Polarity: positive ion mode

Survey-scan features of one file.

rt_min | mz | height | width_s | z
17.20 | 570.600 | 7.4e1 | 5 | -
17.20 | 369.321 | 6.0e1 | 8 | -
17.20 | 556.591 | 5.8e1 | 9 | -
17.20 | 916.754 | 4.9e1 | 5 | -
17.21 | 503.428 | 1.7e2 | 14 | -
17.21 | 539.534 | 1.7e2 | 6 | -
17.21 | 637.635 | 1.4e2 | 8 | -
17.21 | 423.353 | 1.4e2 | 4 | -
17.21 | 429.323 | 1.2e2 | 20 | -
17.21 | 665.669 | 1.1e2 | 12 | -
17.21 | 639.528 | 1.0e2 | 5 | -
17.21 | 421.354 | 9.6e1 | 8 | -
17.21 | 713.616 | 9.1e1 | 4 | -
17.21 | 921.712 | 5.9e1 | 3 | -
17.21 | 816.633 | 4.7e1 | 4 | -
17.22 | 647.615 | 1.7e2 | 37 | -
17.22 | 424.374 | 1.6e2 | 7 | -
17.22 | 671.580 | 1.4e2 | 4 | -
17.22 | 450.402 | 1.3e2 | 9 | -
17.22 | 651.543 | 9.5e1 | 7 | -
17.22 | 385.314 | 7.6e1 | 4 | -
17.22 | 313.246 | 6.1e1 | 7 | -
17.23 | 584.507 | 1.8e2 | 4 | -
17.23 | 686.656 | 1.3e2 | 7 | -
17.23 | 677.676 | 9.0e1 | 5 | -
17.23 | 653.677 | 6.7e1 | 14 | -
17.23 | 782.692 | 6.4e1 | 4 | -
17.23 | 528.559 | 4.8e1 | 5 | -
17.23 | 500.417 | 1.1e2 | 10 | -
17.23 | 680.692 | 1.1e2 | 5 | -
17.23 | 541.550 | 9.1e1 | 11 | -
17.23 | 705.546 | 9.0e1 | 4 | -
17.23 | 725.613 | 8.8e1 | 6 | -
17.23 | 456.450 | 8.0e1 | 7 | -
17.23 | 377.315 | 5.3e1 | 5 | -
17.23 | 352.303 | 5.2e1 | 5 | -
17.24 | 699.599 | 1.7e2 | 16 | -
17.24 | 696.621 | 1.3e2 | 7 | -
17.24 | 645.605 | 1.3e2 | 4 | -
17.24 | 663.662 | 1.2e2 | 6 | -
17.24 | 380.331 | 1.0e2 | 23 | -
17.24 | 740.650 | 9.9e1 | 5 | -
17.24 | 716.694 | 9.9e1 | 10 | -
17.24 | 486.406 | 9.4e1 | 4 | -
17.24 | 689.672 | 8.1e1 | 4 | -
17.24 | 457.356 | 7.8e1 | 6 | -
17.24 | 667.688 | 6.5e1 | 8 | -
17.24 | 458.373 | 5.9e1 | 3 | -
17.24 | 808.669 | 5.4e1 | 4 | -
17.25 | 481.444 | 1.7e2 | 20 | -
17.25 | 424.381 | 1.5e2 | 9 | -
17.25 | 627.537 | 1.4e2 | 3 | -
17.25 | 489.417 | 1.3e2 | 5 | -
17.25 | 698.219 | 1.3e2 | 6 | -
17.25 | 405.323 | 1.3e2 | 28 | -
17.25 | 702.685 | 1.2e2 | 18 | 1
17.25 | 497.475 | 1.2e2 | 6 | -
17.25 | 659.626 | 1.0e2 | 8 | -
17.25 | 639.663 | 7.9e1 | 6 | -
17.25 | 367.315 | 6.8e1 | 6 | -
17.25 | 313.241 | 6.6e1 | 13 | -
17.26 | 599.510 | 1.4e2 | 6 | -
17.26 | 698.226 | 1.2e2 | 8 | -
17.26 | 596.497 | 1.2e2 | 5 | -
17.26 | 699.225 | 1.1e2 | 8 | -
17.26 | 610.519 | 9.8e1 | 5 | -
17.26 | 409.353 | 8.3e1 | 5 | -
17.26 | 918.711 | 6.8e1 | 4 | -
17.26 | 704.522 | 6.4e1 | 6 | -
17.26 | 499.513 | 4.8e1 | 7 | -
17.27 | 686.635 | 1.7e2 | 5 | -
17.27 | 599.523 | 1.7e2 | 14 | -
17.27 | 502.431 | 1.3e2 | 39 | -
17.27 | 555.459 | 1.3e2 | 24 | -
17.27 | 639.551 | 1.1e2 | 5 | -
17.27 | 733.568 | 7.0e1 | 5 | -
17.28 | 495.461 | 1.8e2 | 29 | -
17.28 | 657.572 | 1.6e2 | 10 | -
17.28 | 623.626 | 1.4e2 | 5 | -
17.28 | 617.582 | 1.3e2 | 9 | -
17.28 | 663.652 | 1.3e2 | 12 | -
17.28 | 395.340 | 1.2e2 | 18 | -
17.28 | 652.565 | 1.2e2 | 4 | -
17.28 | 754.674 | 1.0e2 | 6 | -
17.28 | 691.675 | 8.7e1 | 4 | -
17.28 | 402.302 | 6.4e1 | 22 | -
17.28 | 442.428 | 6.2e1 | 4 | -
17.28 | 399.308 | 6.1e1 | 5 | -
17.28 | 444.350 | 6.0e1 | 4 | -
17.29 | 609.612 | 1.7e2 | 16 | -
17.29 | 467.429 | 1.5e2 | 20 | -
17.29 | 474.399 | 1.2e2 | 19 | -
17.29 | 420.344 | 1.2e2 | 12 | -
17.29 | 697.584 | 8.5e1 | 4 | -
17.29 | 433.354 | 7.7e1 | 9 | -
17.29 | 536.167 | 5.0e1 | 4 | -
17.29 | 487.391 | 1.6e2 | 24 | -
17.29 | 690.682 | 1.5e2 | 6 | -
17.29 | 601.538 | 1.5e2 | 5 | -
17.29 | 652.575 | 1.3e2 | 5 | -
